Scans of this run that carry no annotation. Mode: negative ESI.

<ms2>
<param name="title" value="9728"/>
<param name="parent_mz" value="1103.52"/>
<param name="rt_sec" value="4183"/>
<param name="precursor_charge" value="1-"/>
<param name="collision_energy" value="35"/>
<mzs>1086.63 1085.98 1069.76 1068.76 1067.87 1061.47 1059.48 1058.61 1037.51 959.38 933.73 925.57 913.51 821.31 797.53 794.06 779.35 607.44</mzs>
<intensities>0.08 0.48 0.06 0.62 0.16 0.12 1.00 0.05 0.61 0.22 0.15 0.07 0.06 0.09 0.24 0.10 0.70 0.06</intensities>
</ms2>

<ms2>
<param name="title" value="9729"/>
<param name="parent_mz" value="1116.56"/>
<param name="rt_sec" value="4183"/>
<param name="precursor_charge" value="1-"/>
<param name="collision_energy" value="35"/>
<mzs>1086.65 1083.94 1075.32 1074.44 1063.47 1035.68 1024.76 1019.25 1016.55 990.32 987.61 970.40 789.59 692.53 637.62 620.23 398.99</mzs>
<intensities>0.61 0.19 0.17 0.28 0.30 0.34 0.11 0.08 1.00 0.20 0.12 0.24 0.07 0.05 0.10 0.04 0.09</intensities>
</ms2>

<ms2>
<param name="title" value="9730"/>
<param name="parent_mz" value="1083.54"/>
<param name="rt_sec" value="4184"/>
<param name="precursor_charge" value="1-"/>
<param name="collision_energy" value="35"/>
<mzs>1049.61 1041.67 1011.61 971.38 958.96 955.54 951.49 923.54 905.54 899.29 887.80 730.27 635.86 635.22 566.67 388.15</mzs>
<intensities>0.18 0.24 0.18 0.06 0.11 1.00 0.07 0.43 0.18 0.07 0.22 0.11 0.11 0.06 0.22 0.15</intensities>
</ms2>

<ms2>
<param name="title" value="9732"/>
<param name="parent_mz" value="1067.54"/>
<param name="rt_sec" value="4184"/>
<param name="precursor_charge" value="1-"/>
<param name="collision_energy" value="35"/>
<mzs>1050.49 1049.46 1026.57 968.64 967.59 922.65 921.55 880.61 879.59 742.60 741.60 734.59 733.46 723.39 652.40 651.57 583.50 457.41</mzs>
<intensities>0.75 0.54 0.20 1.00 0.74 0.15 0.21 0.17 0.26 0.14 0.30 0.19 0.23 0.14 0.20 0.38 0.17 0.16</intensities>
</ms2>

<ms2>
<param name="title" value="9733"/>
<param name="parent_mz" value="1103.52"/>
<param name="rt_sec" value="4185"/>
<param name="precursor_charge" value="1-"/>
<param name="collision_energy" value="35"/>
<mzs>1086.06 1069.48 1068.52 1065.97 1059.46 1045.58 1037.58 959.72 923.46 835.50 810.15 779.37 759.63 744.18</mzs>
<intensities>0.09 0.05 1.00 0.08 0.25 0.05 0.09 0.12 0.08 0.04 0.10 0.18 0.08 0.04</intensities>
</ms2>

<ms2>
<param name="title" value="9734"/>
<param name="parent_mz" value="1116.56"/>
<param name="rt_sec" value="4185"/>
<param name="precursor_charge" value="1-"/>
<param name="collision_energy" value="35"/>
<mzs>1053.33 1038.71 1026.71 1018.67 1016.56 1004.03 954.44 952.56 936.53 650.40 620.52 571.51 532.52</mzs>
<intensities>0.10 0.38 0.89 0.11 1.00 0.53 0.79 0.09 0.28 0.06 0.11 0.08 0.47</intensities>
</ms2>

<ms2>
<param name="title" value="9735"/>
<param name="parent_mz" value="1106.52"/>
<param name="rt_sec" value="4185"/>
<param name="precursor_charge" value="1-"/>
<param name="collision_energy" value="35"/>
<mzs>1088.76 1087.09 1086.04 1068.57 1067.82 1060.61 1059.47 1038.50 1037.70 976.25 960.38 959.13 924.51 908.52 895.10 797.40 744.98 604.57</mzs>
<intensities>0.08 0.33 0.74 0.39 0.45 1.00 0.57 0.83 0.51 0.19 0.77 0.32 0.13 0.19 0.26 0.09 0.45 0.11</intensities>
</ms2>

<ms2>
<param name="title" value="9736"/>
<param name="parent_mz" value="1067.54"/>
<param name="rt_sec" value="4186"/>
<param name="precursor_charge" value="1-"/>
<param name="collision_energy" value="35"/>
<mzs>1051.60 1050.42 969.62 968.58 942.57 923.55 922.46 880.51 879.68 742.49 741.59 734.59 724.34 723.28 653.53 652.52 651.49 584.43</mzs>
<intensities>0.40 1.00 0.57 0.98 0.14 0.13 0.23 0.38 0.10 0.24 0.11 0.11 0.18 0.12 0.08 0.41 0.11 0.13</intensities>
</ms2>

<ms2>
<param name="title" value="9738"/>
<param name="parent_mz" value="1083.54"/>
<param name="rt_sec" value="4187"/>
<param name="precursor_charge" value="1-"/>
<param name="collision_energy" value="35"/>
<mzs>1065.84 1039.71 982.64 969.67 941.48 911.41 895.68 760.48 733.56 651.80 583.53 499.00 497.32</mzs>
<intensities>0.15 0.09 0.15 1.00 0.08 0.38 0.16 0.09 0.07 0.29 0.30 0.10 0.18</intensities>
</ms2>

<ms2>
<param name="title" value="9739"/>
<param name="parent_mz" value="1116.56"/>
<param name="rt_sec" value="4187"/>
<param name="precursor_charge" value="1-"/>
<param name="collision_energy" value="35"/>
<mzs>1095.27 1074.62 1034.50 1017.48 1016.53 962.12 790.62 496.35 418.69</mzs>
<intensities>0.22 0.07 0.06 0.04 1.00 0.05 0.09 0.09 0.11</intensities>
</ms2>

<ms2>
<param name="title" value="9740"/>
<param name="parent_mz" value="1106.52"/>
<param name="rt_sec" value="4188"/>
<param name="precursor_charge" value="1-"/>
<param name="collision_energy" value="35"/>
<mzs>1086.27 1085.64 1070.51 1069.51 1068.78 1067.52 1060.62 1059.76 1038.49 1037.60 959.30 956.60 923.16 912.81 865.64 798.72 780.57 779.50</mzs>
<intensities>0.13 0.19 0.19 0.73 0.28 1.00 0.82 0.97 0.26 0.71 0.31 0.28 0.04 0.14 0.05 0.07 0.21 0.26</intensities>
</ms2>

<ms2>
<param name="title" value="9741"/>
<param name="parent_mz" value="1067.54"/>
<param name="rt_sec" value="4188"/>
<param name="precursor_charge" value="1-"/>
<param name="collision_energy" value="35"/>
<mzs>1051.56 1050.50 1026.58 969.65 968.61 967.68 942.61 923.55 922.55 880.52 742.56 741.55 734.55 733.74 724.53 653.54 652.65 651.64</mzs>
<intensities>0.38 1.00 0.09 0.52 0.88 0.16 0.10 0.11 0.21 0.26 0.33 0.11 0.20 0.10 0.14 0.11 0.29 0.20</intensities>
</ms2>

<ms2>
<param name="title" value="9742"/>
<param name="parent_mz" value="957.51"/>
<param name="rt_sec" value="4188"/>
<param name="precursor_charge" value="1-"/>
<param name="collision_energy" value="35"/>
<mzs>939.73 920.75 913.94 898.54 897.70 895.70 894.46 885.82 853.53 797.46 795.46 777.73 644.03 631.81 587.91 555.98 465.42 461.61</mzs>
<intensities>0.63 0.27 0.30 0.50 0.30 0.98 0.80 0.26 0.41 0.31 1.00 0.23 0.26 0.68 0.29 0.63 0.24 0.40</intensities>
</ms2>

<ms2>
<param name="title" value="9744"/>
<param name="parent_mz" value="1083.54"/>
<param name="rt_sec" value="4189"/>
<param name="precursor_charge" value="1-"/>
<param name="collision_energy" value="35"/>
<mzs>1039.61 1020.90 1016.80 979.86 969.66 936.68 919.40 903.75 891.83 843.71 651.45 599.44 498.22 497.03</mzs>
<intensities>0.58 0.49 0.19 1.00 0.20 0.21 0.11 0.56 0.11 0.23 0.09 0.24 0.29 0.21</intensities>
</ms2>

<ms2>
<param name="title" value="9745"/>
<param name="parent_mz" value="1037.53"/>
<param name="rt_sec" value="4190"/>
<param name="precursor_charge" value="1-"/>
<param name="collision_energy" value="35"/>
<mzs>1019.49 995.69 937.57 919.48 911.41 891.61 849.50 741.54 723.53 703.47 651.52 583.63 581.40 571.45 553.53 551.61 457.50 435.34</mzs>
<intensities>0.96 0.08 1.00 0.07 0.11 0.17 0.23 0.43 0.10 0.16 0.29 0.10 0.05 0.12 0.05 0.07 0.15 0.05</intensities>
</ms2>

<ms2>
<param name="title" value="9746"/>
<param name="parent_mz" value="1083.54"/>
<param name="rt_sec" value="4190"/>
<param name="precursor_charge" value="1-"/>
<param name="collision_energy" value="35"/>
<mzs>1065.46 1060.89 1002.94 979.05 970.31 958.54 940.63 841.46 793.06 762.14 746.54 499.30</mzs>
<intensities>1.00 0.53 0.10 0.73 0.15 0.21 0.34 0.20 0.30 0.16 0.08 0.12</intensities>
</ms2>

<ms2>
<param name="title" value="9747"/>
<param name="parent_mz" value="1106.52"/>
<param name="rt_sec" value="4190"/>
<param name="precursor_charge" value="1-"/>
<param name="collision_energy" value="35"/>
<mzs>1085.71 1084.48 1070.80 1069.67 1068.77 1067.65 1059.99 1037.58 959.79 957.73 937.59 933.71 928.50 881.16 832.13 794.12 779.23 745.21</mzs>
<intensities>0.15 0.09 0.05 0.83 0.33 1.00 0.66 0.18 0.04 0.05 0.04 0.05 0.06 0.06 0.06 0.05 0.14 0.04</intensities>
</ms2>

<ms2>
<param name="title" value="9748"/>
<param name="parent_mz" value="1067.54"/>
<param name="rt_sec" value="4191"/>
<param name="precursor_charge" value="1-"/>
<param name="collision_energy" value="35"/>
<mzs>1051.53 1050.42 1026.59 969.54 968.62 967.61 942.61 923.56 922.51 880.56 742.54 741.42 734.35 733.39 724.35 652.46 651.44 584.48</mzs>
<intensities>0.31 1.00 0.11 0.28 0.83 0.10 0.13 0.09 0.22 0.31 0.35 0.10 0.13 0.09 0.18 0.38 0.16 0.19</intensities>
</ms2>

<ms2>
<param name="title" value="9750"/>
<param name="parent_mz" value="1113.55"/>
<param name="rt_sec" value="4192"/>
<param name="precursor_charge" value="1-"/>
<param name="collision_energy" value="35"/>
<mzs>1083.16 1076.65 1075.66 1055.92 1054.50 1053.38 1037.65 1012.69 951.46 945.64 942.38 933.63 834.35 781.34</mzs>
<intensities>1.00 0.27 0.12 0.83 0.98 0.61 0.32 0.46 0.10 0.18 0.52 0.11 0.82 0.35</intensities>
</ms2>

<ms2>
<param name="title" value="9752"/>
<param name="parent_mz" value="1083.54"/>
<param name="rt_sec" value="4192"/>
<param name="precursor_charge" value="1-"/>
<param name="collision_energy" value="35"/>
<mzs>1064.63 1047.07 1039.63 1025.71 1021.51 1006.65 983.28 977.30 969.50 903.47 894.49 856.75 651.60 612.43 490.19</mzs>
<intensities>0.45 0.33 0.16 0.36 0.17 0.14 0.09 0.13 0.10 0.37 0.07 0.26 1.00 0.18 0.36</intensities>
</ms2>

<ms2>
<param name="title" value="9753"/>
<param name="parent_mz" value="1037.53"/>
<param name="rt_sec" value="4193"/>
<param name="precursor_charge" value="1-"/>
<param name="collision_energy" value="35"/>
<mzs>1019.58 1001.53 995.53 937.60 911.48 891.65 873.50 849.55 741.56 703.46 697.41 651.45 583.39 580.97 571.28 563.45 527.59 457.41</mzs>
<intensities>0.72 0.07 0.09 1.00 0.13 0.18 0.10 0.15 0.44 0.14 0.05 0.19 0.15 0.05 0.14 0.05 0.04 0.11</intensities>
</ms2>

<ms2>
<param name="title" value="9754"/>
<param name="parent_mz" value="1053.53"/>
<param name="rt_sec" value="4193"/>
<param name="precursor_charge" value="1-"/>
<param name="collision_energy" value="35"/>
<mzs>1035.45 953.51 927.64 921.63 911.53 891.57 873.48 865.60 741.47 733.64 723.47 703.37 651.60 583.52 563.51 457.63 451.44</mzs>
<intensities>0.44 1.00 0.14 0.09 0.03 0.20 0.04 0.17 0.27 0.07 0.26 0.10 0.36 0.14 0.05 0.05 0.05</intensities>
</ms2>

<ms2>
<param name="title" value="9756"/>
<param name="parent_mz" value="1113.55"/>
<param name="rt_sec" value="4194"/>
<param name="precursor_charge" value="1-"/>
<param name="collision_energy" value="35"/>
<mzs>1076.79 1075.10 1070.32 1055.64 1055.04 1037.69 951.38 936.30 913.57 912.38 838.78 817.52 787.65 693.29 385.05</mzs>
<intensities>0.16 0.61 0.62 0.75 0.92 1.00 0.10 0.09 0.29 0.20 0.18 0.60 0.15 0.09 0.27</intensities>
</ms2>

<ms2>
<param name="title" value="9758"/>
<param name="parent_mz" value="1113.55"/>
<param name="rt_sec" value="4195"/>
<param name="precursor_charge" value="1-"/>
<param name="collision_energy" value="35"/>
<mzs>1088.03 1076.64 1056.08 1054.41 1039.72 1038.23 1016.61 998.43 919.00 785.70</mzs>
<intensities>0.22 1.00 0.30 0.44 0.32 0.29 0.17 0.25 0.26 0.34</intensities>
</ms2>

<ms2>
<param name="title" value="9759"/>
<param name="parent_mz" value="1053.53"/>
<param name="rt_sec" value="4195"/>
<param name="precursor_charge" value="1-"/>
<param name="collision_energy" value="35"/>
<mzs>1035.54 1011.62 991.30 980.00 953.54 939.47 927.46 921.62 891.42 865.46 741.46 733.70 723.42 703.52 651.47 583.40 563.59 457.64</mzs>
<intensities>0.86 0.22 0.12 0.07 1.00 0.09 0.31 0.09 0.28 0.37 0.39 0.10 0.28 0.14 0.63 0.11 0.16 0.06</intensities>
</ms2>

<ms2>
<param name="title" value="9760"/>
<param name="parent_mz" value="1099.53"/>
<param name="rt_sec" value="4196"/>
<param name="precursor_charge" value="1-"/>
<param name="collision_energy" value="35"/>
<mzs>1081.85 1080.77 1077.67 1069.46 1063.16 987.13 975.62 919.65 775.34 356.89</mzs>
<intensities>1.00 0.22 0.56 0.36 0.23 0.09 0.44 0.38 0.56 0.13</intensities>
</ms2>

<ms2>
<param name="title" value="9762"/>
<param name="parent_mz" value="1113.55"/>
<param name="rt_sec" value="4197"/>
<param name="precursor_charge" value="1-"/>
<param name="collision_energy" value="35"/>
<mzs>1075.44 1069.53 1054.36 1053.35 1039.55 1037.75 1022.89 944.57 943.39 823.11 817.60 801.73 688.55 550.66</mzs>
<intensities>0.12 0.17 0.77 0.12 0.24 0.65 0.55 0.25 0.66 0.24 0.39 0.10 1.00 0.18</intensities>
</ms2>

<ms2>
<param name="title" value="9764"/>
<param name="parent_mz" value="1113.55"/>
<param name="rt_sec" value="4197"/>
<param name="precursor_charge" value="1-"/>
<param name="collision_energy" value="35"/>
<mzs>1095.64 1078.48 1075.98 1068.47 1054.52 1014.20 957.35 865.71 759.30 712.35 599.68 502.13 368.99</mzs>
<intensities>0.09 0.13 0.26 0.33 0.46 1.00 0.21 0.06 0.13 0.25 0.17 0.43 0.22</intensities>
</ms2>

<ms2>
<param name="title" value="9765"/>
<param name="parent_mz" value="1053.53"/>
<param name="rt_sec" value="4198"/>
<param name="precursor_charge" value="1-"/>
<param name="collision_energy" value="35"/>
<mzs>1035.57 1011.72 1009.62 953.55 939.59 927.49 921.39 891.70 865.48 759.52 741.58 723.31 703.44 651.63 583.51 563.49 483.48 451.30</mzs>
<intensities>0.46 0.03 0.06 1.00 0.11 0.12 0.06 0.09 0.12 0.05 0.18 0.13 0.08 0.29 0.05 0.09 0.03 0.06</intensities>
</ms2>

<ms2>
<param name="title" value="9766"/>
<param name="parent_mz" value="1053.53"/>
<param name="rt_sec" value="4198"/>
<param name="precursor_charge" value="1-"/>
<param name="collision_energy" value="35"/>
<mzs>1036.55 1035.46 1011.54 954.69 953.52 939.63 927.57 892.59 891.66 866.49 865.49 742.37 741.52 723.55 703.40 652.52 651.55 583.65</mzs>
<intensities>0.53 1.00 0.11 0.93 0.95 0.11 0.11 0.22 0.12 0.17 0.26 0.30 0.65 0.37 0.08 0.25 0.57 0.11</intensities>
</ms2>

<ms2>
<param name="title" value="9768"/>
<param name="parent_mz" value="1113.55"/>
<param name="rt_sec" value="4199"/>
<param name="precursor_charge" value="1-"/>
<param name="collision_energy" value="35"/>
<mzs>1078.62 1076.53 1054.50 1053.76 1034.58 1028.11 1013.99 945.67 944.63 913.41 878.01 809.62 794.01</mzs>
<intensities>0.37 0.70 1.00 0.47 0.32 0.93 0.34 0.29 0.53 0.22 0.27 0.19 0.49</intensities>
</ms2>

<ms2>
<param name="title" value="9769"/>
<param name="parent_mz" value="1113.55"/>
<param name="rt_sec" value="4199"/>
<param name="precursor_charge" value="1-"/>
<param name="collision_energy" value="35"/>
<mzs>1079.22 1068.66 1055.65 1035.50 968.81 784.49 781.69 397.23</mzs>
<intensities>0.28 1.00 0.68 0.50 0.55 0.45 0.65 0.77</intensities>
</ms2>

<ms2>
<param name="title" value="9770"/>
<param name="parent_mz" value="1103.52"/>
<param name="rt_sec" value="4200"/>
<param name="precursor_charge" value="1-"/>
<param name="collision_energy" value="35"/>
<mzs>1080.72 1067.66 1058.45 1044.37 1010.44 1003.57 790.28 768.63</mzs>
<intensities>0.12 1.00 0.12 0.05 0.05 0.04 0.04 0.15</intensities>
</ms2>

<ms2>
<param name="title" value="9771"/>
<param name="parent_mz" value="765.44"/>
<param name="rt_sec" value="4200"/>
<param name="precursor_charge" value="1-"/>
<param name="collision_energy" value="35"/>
<mzs>633.64 615.51 571.67 553.55 525.65 497.42 457.54 455.62 437.48 425.66 409.36</mzs>
<intensities>0.03 1.00 0.03 0.10 0.04 0.06 0.30 0.05 0.05 0.06 0.04</intensities>
</ms2>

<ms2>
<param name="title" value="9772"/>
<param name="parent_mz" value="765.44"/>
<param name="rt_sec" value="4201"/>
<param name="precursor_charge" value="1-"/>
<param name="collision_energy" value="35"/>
<mzs>634.45 616.48 615.46 554.71 553.50 527.38 526.53 525.70 458.42 457.44 438.56 437.40</mzs>
<intensities>0.04 0.63 1.00 0.03 0.08 0.03 0.04 0.06 0.18 0.40 0.10 0.16</intensities>
</ms2>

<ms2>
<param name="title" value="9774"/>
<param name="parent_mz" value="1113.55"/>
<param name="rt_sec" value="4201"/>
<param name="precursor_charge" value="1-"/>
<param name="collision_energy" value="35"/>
<mzs>1072.91 1070.94 1056.61 1010.47 963.78 956.73 940.51 915.70 912.40 819.93 795.18 775.21 765.72 580.69</mzs>
<intensities>0.38 0.16 0.27 0.57 0.32 1.00 0.48 0.47 0.10 0.29 0.25 0.40 0.42 0.89</intensities>
</ms2>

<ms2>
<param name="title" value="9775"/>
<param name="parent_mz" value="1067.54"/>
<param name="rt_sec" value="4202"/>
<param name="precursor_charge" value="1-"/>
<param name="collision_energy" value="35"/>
<mzs>1049.58 1048.93 967.61 941.68 921.47 903.61 879.52 759.50 751.29 741.55 733.46 723.48 679.66 651.69 583.62 581.39 563.62 457.52</mzs>
<intensities>0.72 0.09 1.00 0.26 0.31 0.06 0.54 0.08 0.06 0.64 0.41 0.17 0.07 0.23 0.12 0.06 0.07 0.08</intensities>
</ms2>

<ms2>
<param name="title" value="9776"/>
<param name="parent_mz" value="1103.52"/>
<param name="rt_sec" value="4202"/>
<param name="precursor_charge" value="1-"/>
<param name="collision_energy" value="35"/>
<mzs>1067.49 1052.53 1044.49 1043.53 1032.50 938.42 873.08 410.40</mzs>
<intensities>1.00 0.10 0.27 0.06 0.13 0.12 0.35 0.13</intensities>
</ms2>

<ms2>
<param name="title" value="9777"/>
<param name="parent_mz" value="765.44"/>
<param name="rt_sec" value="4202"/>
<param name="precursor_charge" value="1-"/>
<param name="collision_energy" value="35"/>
<mzs>633.56 615.45 571.52 553.53 525.57 499.50 467.39 457.51 437.47 425.49 409.41</mzs>
<intensities>0.05 1.00 0.04 0.08 0.05 0.03 0.03 0.43 0.19 0.04 0.04</intensities>
</ms2>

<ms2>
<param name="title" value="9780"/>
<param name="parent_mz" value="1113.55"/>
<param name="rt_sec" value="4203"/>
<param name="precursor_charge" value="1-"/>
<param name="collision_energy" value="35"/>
<mzs>1094.79 1073.61 1025.52 1009.58 983.37 911.79 856.74 803.18 766.66 505.46 420.46</mzs>
<intensities>1.00 0.58 0.38 0.39 0.42 0.46 0.64 0.21 0.28 0.24 0.36</intensities>
</ms2>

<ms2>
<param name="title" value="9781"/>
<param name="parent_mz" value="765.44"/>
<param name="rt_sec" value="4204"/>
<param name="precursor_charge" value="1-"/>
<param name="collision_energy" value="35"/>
<mzs>633.61 615.49 571.59 553.57 525.52 499.31 497.51 467.58 457.51 441.49 437.41 286.95</mzs>
<intensities>0.09 1.00 0.04 0.06 0.06 0.03 0.07 0.03 0.38 0.04 0.20 0.03</intensities>
</ms2>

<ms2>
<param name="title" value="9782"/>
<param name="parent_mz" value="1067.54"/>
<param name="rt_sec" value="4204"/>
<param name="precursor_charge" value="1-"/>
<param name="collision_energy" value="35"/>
<mzs>1049.53 1025.63 1005.63 967.57 942.17 941.54 921.53 903.90 879.51 751.52 741.48 733.41 723.37 651.51 583.55 563.65 551.56 457.42</mzs>
<intensities>0.76 0.08 0.03 1.00 0.03 0.04 0.14 0.11 0.48 0.15 0.51 0.27 0.09 0.33 0.15 0.06 0.05 0.09</intensities>
</ms2>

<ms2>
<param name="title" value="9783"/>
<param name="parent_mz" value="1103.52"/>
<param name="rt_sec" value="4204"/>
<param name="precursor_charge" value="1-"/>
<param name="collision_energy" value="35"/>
<mzs>1043.27</mzs>
<intensities>1.00</intensities>
</ms2>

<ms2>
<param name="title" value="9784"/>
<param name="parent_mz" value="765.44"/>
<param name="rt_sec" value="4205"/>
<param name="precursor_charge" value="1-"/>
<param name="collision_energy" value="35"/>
<mzs>633.64 616.46 615.47 553.54 525.44 497.24 467.48 458.40 457.50 438.58 437.44 425.38</mzs>
<intensities>0.07 0.38 1.00 0.07 0.09 0.03 0.03 0.17 0.40 0.03 0.15 0.04</intensities>
</ms2>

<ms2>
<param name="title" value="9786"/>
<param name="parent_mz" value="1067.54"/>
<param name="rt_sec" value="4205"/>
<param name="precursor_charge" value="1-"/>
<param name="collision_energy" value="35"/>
<mzs>1049.56 1025.73 1005.42 967.66 967.05 941.60 921.66 879.55 859.65 751.67 741.55 733.48 723.34 679.53 651.56 625.41 583.51 563.61</mzs>
<intensities>1.00 0.10 0.06 0.99 0.08 0.10 0.21 0.56 0.09 0.07 0.50 0.37 0.12 0.07 0.30 0.07 0.13 0.06</intensities>
</ms2>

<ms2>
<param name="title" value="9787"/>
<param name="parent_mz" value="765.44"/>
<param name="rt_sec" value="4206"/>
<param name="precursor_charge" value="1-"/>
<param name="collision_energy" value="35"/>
<mzs>633.62 616.54 615.46 571.52 553.57 551.53 526.63 525.65 507.65 458.38 457.46 438.43 437.40 426.49 409.50</mzs>
<intensities>0.09 0.76 1.00 0.07 0.05 0.05 0.03 0.05 0.06 0.24 0.36 0.05 0.20 0.06 0.03</intensities>
</ms2>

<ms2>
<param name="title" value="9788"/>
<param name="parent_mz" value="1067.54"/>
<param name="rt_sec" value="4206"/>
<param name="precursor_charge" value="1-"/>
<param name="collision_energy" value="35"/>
<mzs>1050.58 1049.46 968.70 967.57 942.69 922.76 921.36 880.45 879.48 742.58 741.55 734.51 733.43 723.26 697.59 652.61 651.53 583.59</mzs>
<intensities>1.00 0.88 1.00 0.84 0.18 0.14 0.29 0.61 0.76 0.24 0.40 0.42 0.50 0.30 0.15 0.26 0.31 0.19</intensities>
</ms2>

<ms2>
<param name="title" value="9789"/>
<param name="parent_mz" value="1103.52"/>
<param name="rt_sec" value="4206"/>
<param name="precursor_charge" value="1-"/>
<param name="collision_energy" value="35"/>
<mzs>1086.41 1067.78 1049.75 1003.93 954.93 847.98 779.71</mzs>
<intensities>0.20 1.00 0.17 0.54 0.25 0.53 0.17</intensities>
</ms2>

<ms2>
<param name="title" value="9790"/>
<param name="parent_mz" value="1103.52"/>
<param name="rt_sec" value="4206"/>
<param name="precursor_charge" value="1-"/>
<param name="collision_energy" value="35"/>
<mzs>1086.13 1068.75 1061.28 1058.71 959.65 923.00 891.80 779.49 653.52</mzs>
<intensities>0.06 1.00 0.19 0.06 0.24 0.33 0.05 0.33 0.05</intensities>
</ms2>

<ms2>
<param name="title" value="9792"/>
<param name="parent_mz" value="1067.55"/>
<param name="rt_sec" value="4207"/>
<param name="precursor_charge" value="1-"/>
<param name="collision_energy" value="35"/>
<mzs>1050.47 1049.52 968.56 967.60 941.54 922.45 921.44 880.49 879.54 742.43 741.44 734.47 733.41 723.40 652.47 651.52 584.55 583.49</mzs>
<intensities>0.54 0.78 0.71 1.00 0.12 0.18 0.14 0.36 0.80 0.30 0.46 0.28 0.46 0.38 0.17 0.37 0.12 0.12</intensities>
</ms2>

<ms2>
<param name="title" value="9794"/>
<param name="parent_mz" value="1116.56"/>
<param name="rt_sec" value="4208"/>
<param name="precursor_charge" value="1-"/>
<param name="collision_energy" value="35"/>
<mzs>1098.40 1095.19 1058.44 1053.75 1026.57 1025.64 1017.87 1016.68 1004.35 955.02 942.70 932.73 905.51 850.57 812.46 765.39 708.48 582.23</mzs>
<intensities>0.29 0.14 0.17 0.11 0.05 0.36 0.11 1.00 0.09 0.21 0.22 0.27 0.20 0.09 0.24 0.05 0.18 0.69</intensities>
</ms2>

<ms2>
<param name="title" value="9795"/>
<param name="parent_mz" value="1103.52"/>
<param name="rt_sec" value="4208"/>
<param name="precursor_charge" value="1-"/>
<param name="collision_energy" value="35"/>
<mzs>1087.97 1085.98 1069.74 1005.59 959.68 923.79 865.35 851.09 779.48</mzs>
<intensities>0.25 0.46 0.06 0.24 0.38 0.15 0.07 0.80 1.00</intensities>
</ms2>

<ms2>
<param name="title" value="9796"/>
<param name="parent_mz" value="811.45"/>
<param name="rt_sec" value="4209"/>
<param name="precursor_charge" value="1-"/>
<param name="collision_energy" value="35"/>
<mzs>793.53 792.63 774.95 749.63 730.72 712.72 687.83 669.62 649.61 637.27 625.68 481.51 424.16 278.93</mzs>
<intensities>0.26 0.92 0.37 0.23 0.25 1.00 0.10 0.37 0.11 0.21 0.48 0.75 0.55 0.17</intensities>
</ms2>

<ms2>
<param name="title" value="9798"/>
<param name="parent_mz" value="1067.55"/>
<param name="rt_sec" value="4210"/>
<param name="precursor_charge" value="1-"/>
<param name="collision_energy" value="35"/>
<mzs>1050.44 1049.40 968.62 967.55 942.65 921.55 880.54 879.50 751.47 742.56 741.51 734.49 733.56 724.41 723.36 652.59 651.57 583.63</mzs>
<intensities>0.82 1.00 0.93 1.00 0.12 0.14 0.52 0.61 0.16 0.38 0.41 0.27 0.55 0.18 0.22 0.23 0.42 0.16</intensities>
</ms2>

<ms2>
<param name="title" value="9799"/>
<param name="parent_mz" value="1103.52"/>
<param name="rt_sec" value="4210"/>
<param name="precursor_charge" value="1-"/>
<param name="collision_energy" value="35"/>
<mzs>1068.59 1060.34</mzs>
<intensities>0.54 1.00</intensities>
</ms2>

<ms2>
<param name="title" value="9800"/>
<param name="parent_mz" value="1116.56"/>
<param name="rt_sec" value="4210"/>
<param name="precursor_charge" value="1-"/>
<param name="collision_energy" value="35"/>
<mzs>1083.17 1074.16 1058.29 1026.76 1025.65 1016.55 991.15 873.11 842.50 803.53 706.54 644.24 624.33</mzs>
<intensities>0.03 0.08 0.36 0.04 0.03 1.00 0.07 0.08 0.04 0.06 0.10 0.04 0.10</intensities>
</ms2>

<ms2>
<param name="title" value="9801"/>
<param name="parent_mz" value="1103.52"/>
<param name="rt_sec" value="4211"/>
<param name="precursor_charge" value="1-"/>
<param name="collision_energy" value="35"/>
<mzs>1085.91 1066.22 993.90 979.72 959.48 797.54 779.32 739.62</mzs>
<intensities>0.14 0.39 0.08 0.20 1.00 0.15 0.47 0.08</intensities>
</ms2>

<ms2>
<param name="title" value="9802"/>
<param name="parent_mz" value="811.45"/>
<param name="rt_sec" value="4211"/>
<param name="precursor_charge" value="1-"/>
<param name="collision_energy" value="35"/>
<mzs>741.44 731.38 711.70 695.43 678.43 638.35 425.38 343.33 323.18 321.10</mzs>
<intensities>1.00 0.17 0.10 0.33 0.81 0.30 0.16 0.22 0.68 0.44</intensities>
</ms2>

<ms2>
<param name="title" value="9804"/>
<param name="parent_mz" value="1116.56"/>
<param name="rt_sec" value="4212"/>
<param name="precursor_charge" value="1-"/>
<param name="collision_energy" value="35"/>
<mzs>1098.58 1094.76 1052.88 1026.53 1016.47 1004.71 990.29 787.59 765.61 532.20 403.56</mzs>
<intensities>0.26 0.16 0.14 0.04 1.00 0.05 0.06 0.03 0.28 0.19 0.15</intensities>
</ms2>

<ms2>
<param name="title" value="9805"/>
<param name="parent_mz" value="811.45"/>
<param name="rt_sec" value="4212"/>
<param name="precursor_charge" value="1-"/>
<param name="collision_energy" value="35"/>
<mzs>767.56 729.76 724.34 692.72 635.06 496.46 481.33 465.32 453.08 407.13</mzs>
<intensities>0.48 0.31 1.00 0.42 0.53 0.96 0.76 0.20 0.53 0.98</intensities>
</ms2>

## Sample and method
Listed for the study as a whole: food metagenome, blank sample
MS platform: LTQ-FT (Thermo Fisher Scientific)
This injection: food: Pork hum; organism: food metagenome
Data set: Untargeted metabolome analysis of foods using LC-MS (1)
